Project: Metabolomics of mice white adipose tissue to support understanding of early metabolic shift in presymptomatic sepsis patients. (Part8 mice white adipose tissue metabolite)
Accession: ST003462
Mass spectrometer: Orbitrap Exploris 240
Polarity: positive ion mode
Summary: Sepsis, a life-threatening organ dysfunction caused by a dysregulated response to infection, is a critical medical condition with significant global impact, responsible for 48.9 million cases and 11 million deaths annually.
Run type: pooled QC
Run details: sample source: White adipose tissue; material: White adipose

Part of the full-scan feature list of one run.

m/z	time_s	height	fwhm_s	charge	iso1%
375.290	580	5.1e5	4	2	39
593.442	580	2.5e5	16	2	71
139.112	580	2.2e5	6	-	-
366.777	580	1.1e5	3	-	-
150.027	580	9.7e4	64	-	-
277.180	580	9.3e4	10	-	-
96.044	580	8.6e4	11	-	-
513.322	580	8.5e4	20	-	-
397.304	581	4.9e5	4	2	43
199.133	581	2.6e5	4	-	-
332.279	581	1.3e5	6	-	-
121.101	581	1.2e5	26	-	-
319.267	581	1.0e5	4	-	-
609.881	581	8.9e4	14	-	-
325.178	581	2.5e5	7	-	-
290.926	581	8.7e4	18	-	-
301.216	582	1.4e5	3	-	-
419.818	582	1.2e5	3	-	-
143.070	582	7.6e4	9	-	-
237.221	583	8.1e4	3	-	-
350.947	583	8.1e4	11	-	-
628.385	583	8.2e5	9	1	43
557.413	583	1.7e5	10	2	62
115.039	583	1.4e5	5	-	-
294.920	583	9.0e4	33	-	-
528.768	583	8.3e4	10	-	-
131.070	583	8.1e4	9	-	-
318.264	584	6.0e5	7	-	-
584.358	584	5.7e5	9	1	42
372.347	584	4.3e5	3	1	22
394.330	584	2.2e5	3	-	-
177.112	584	2.0e5	4	-	-
441.330	584	1.6e5	3	-	-
267.231	584	8.1e4	16	-	-
631.895	584	7.6e4	5	-	-
518.812	584	7.4e4	10	-	-
449.318	585	4.0e5	4	-	-
540.332	585	3.6e5	10	1	45
496.306	585	2.5e5	10	1	33
391.315	585	1.5e5	3	-	-
70.073	585	1.1e5	14	-	-
557.348	585	1.0e5	6	-	-
332.860	585	9.3e4	114	-	-
291.195	585	8.3e4	18	-	-
446.802	585	8.0e4	6	-	-
579.361	586	8.7e4	20	-	-
649.304	586	7.1e4	4	-	-
343.296	587	2.2e5	9	-	-
267.194	587	1.7e5	8	-	-
255.158	587	8.6e4	6	-	-
406.121	588	2.4e5	4	-	-
227.201	589	2.9e5	5	-	-
209.190	589	1.7e5	7	-	-
244.227	589	1.2e5	9	-	-
434.852	589	7.7e4	7	-	-
397.271	589	7.5e4	5	-	-
535.400	590	1.4e5	14	2	78
297.279	590	8.2e4	22	-	-
244.191	590	7.7e4	9	-	-
239.200	590	7.4e4	5	-	-
571.931	591	1.5e5	20	-	-
299.221	591	1.5e5	3	-	-
438.379	591	8.5e4	27	-	-
570.458	591	8.0e4	5	-	-
383.141	591	1.9e5	3	-	-
240.232	591	1.1e5	5	-	-
242.248	591	1.0e5	3	-	-
307.236	591	8.4e4	3	-	-
163.075	591	7.2e4	7	-	-
214.217	592	2.4e5	4	-	-
469.296	592	7.7e4	5	-	-
571.429	593	2.3e5	15	-	-
87.077	593	2.1e5	14	-	-
301.238	593	1.7e5	4	-	-
99.044	593	8.8e4	82	-	-
119.086	593	7.3e4	6	-	-
494.324	593	4.4e5	5	1	36
125.032	593	8.2e4	9	-	-
495.224	593	7.4e4	6	-	-
343.332	594	7.9e5	4	1	20
315.253	594	8.6e4	5	-	-
253.143	594	7.9e4	15	-	-
213.185	594	7.7e4	14	-	-
257.247	594	7.5e4	7	-	-
197.154	594	7.2e4	26	-	-
153.127	594	7.2e4	12	-	-
289.237	595	1.7e5	5	-	-
311.220	595	1.3e5	6	-	-
355.246	595	9.2e4	3	-	-
285.298	595	7.4e4	13	-	-
564.359	595	7.4e4	7	-	-
125.096	595	8.2e4	23	-	-
183.138	595	7.9e4	7	-	-
412.379	597	2.0e5	3	-	-
243.195	597	1.8e5	8	-	-
658.474	597	9.6e4	3	-	-
356.246	597	7.9e4	3	-	-
472.780	597	7.6e4	5	-	-
548.452	597	7.6e4	5	-	-
87.084	597	2.1e5	12	-	-
